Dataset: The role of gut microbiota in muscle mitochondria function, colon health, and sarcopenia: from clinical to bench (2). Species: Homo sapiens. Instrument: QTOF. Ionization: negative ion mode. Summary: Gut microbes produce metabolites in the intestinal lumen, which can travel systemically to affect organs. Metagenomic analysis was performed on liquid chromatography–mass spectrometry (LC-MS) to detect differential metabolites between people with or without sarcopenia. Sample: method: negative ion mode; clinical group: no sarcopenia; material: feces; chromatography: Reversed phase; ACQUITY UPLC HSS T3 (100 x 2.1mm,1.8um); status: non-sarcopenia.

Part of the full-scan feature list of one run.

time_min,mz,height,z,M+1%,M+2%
7.93,176.837,3.1e2,-,-,-
7.95,408.251,5.1e2,-,-,-
7.95,211.000,4.8e2,-,-,-
7.95,473.216,3.2e2,-,-,-
7.97,98.957,3.4e2,-,-,-
7.97,439.174,2.9e2,-,-,-
7.98,141.017,1.2e3,-,-,-
7.98,499.916,3.4e2,-,-,-
7.98,520.264,3.8e2,-,-,-
7.99,523.239,1.1e3,1,31,-
7.99,877.528,1.1e3,1,46,-
7.99,240.924,3.9e2,-,-,-
8.01,218.876,9.2e2,-,-,-
8.01,189.861,2.7e2,-,-,-
8.03,201.025,7.4e2,-,-,-
8.03,244.199,3.6e2,-,-,-
8.03,558.210,2.8e2,-,-,-
8.04,247.893,3.9e2,-,-,-
8.05,194.927,3.5e2,-,-,-
8.06,249.149,4.0e2,-,-,-
8.06,284.931,3.0e2,-,-,-
8.07,301.138,4.7e2,-,-,-
8.07,377.158,3.8e2,-,-,-
8.08,326.160,7.4e2,-,-,-
8.08,351.086,4.1e2,-,-,-
8.08,141.128,3.4e2,-,-,-
8.08,178.834,3.0e2,-,-,-
8.08,281.154,1.0e3,-,-,-
8.08,198.907,5.3e2,-,-,-
8.08,261.149,4.7e2,-,-,-
8.08,201.904,3.6e2,-,-,-
8.08,308.150,3.3e2,-,-,-
8.08,216.854,2.7e2,-,-,-
8.09,473.217,3.9e2,-,-,-
8.11,495.367,6.4e2,-,-,-
8.11,471.323,5.4e2,-,-,-
8.11,476.262,4.5e2,-,-,-
8.11,473.287,4.5e2,-,-,-
8.12,487.270,3.2e2,-,-,-
8.13,315.253,1.2e3,-,-,-
8.13,499.308,2.9e2,-,-,-
8.14,536.229,6.9e2,-,-,-
8.14,351.229,3.7e2,-,-,-
8.14,634.887,3.2e2,-,-,-
8.14,770.862,3.0e2,-,-,-
8.15,400.233,9.0e2,-,-,-
8.15,378.248,3.8e2,-,-,-
8.15,101.925,3.6e2,-,-,-
8.15,602.199,3.5e2,-,-,-
8.15,558.209,3.1e2,-,-,-
8.15,578.178,3.0e2,-,-,-
8.16,899.511,1.1e3,1,43,-
8.16,496.219,7.7e2,-,-,-
8.16,501.256,4.5e2,-,-,-
8.17,520.263,7.1e2,-,-,-
8.17,196.038,4.7e2,-,-,-
8.17,78.959,3.6e2,-,-,-
8.17,498.217,3.5e2,-,-,-
8.17,524.241,4.8e2,-,-,-
8.17,199.170,3.7e2,-,-,-
8.19,159.939,3.0e2,-,-,-
8.19,145.865,3.0e2,-,-,-
8.19,240.924,2.6e2,-,-,-
8.20,450.260,2.7e2,-,-,-
8.21,178.834,3.8e2,-,-,-
8.21,277.769,3.2e2,-,-,-
8.21,201.905,3.1e2,-,-,-
8.21,143.991,2.8e2,-,-,-
8.22,119.947,3.7e2,-,-,-
8.22,186.158,2.8e2,-,-,-
8.22,500.913,2.5e2,-,-,-
8.22,307.190,1.2e3,-,-,-
8.22,225.926,1.2e3,-,-,-
8.22,198.907,4.2e2,-,-,-
8.22,176.837,3.1e2,-,-,-
8.23,247.892,4.1e2,-,-,-
8.23,257.211,3.9e2,-,-,-
8.23,284.931,3.5e2,-,-,-
8.24,421.164,5.4e2,-,-,-
8.24,101.002,4.4e2,-,-,-
8.25,183.175,5.7e2,-,-,-
8.25,351.087,4.6e2,-,-,-
8.25,160.935,4.0e2,-,-,-
8.27,473.287,6.1e2,-,-,-
8.27,531.201,7.1e2,-,-,-
8.27,487.271,4.3e2,-,-,-
8.27,279.767,3.2e2,-,-,-
8.27,634.888,2.8e2,-,-,-
8.27,635.485,2.8e2,-,-,-
8.28,555.222,4.3e2,-,-,-
8.28,884.516,4.0e2,-,-,-
8.28,518.146,3.7e2,-,-,-
8.29,576.187,9.4e2,-,-,-
8.29,552.124,9.4e2,-,-,-
8.30,554.122,9.5e2,-,-,-
8.30,516.148,5.9e2,-,-,-
8.30,573.194,5.5e2,-,-,-
8.31,422.266,4.1e2,-,-,-
8.31,511.233,3.8e2,-,-,-
8.31,556.119,3.5e2,-,-,-
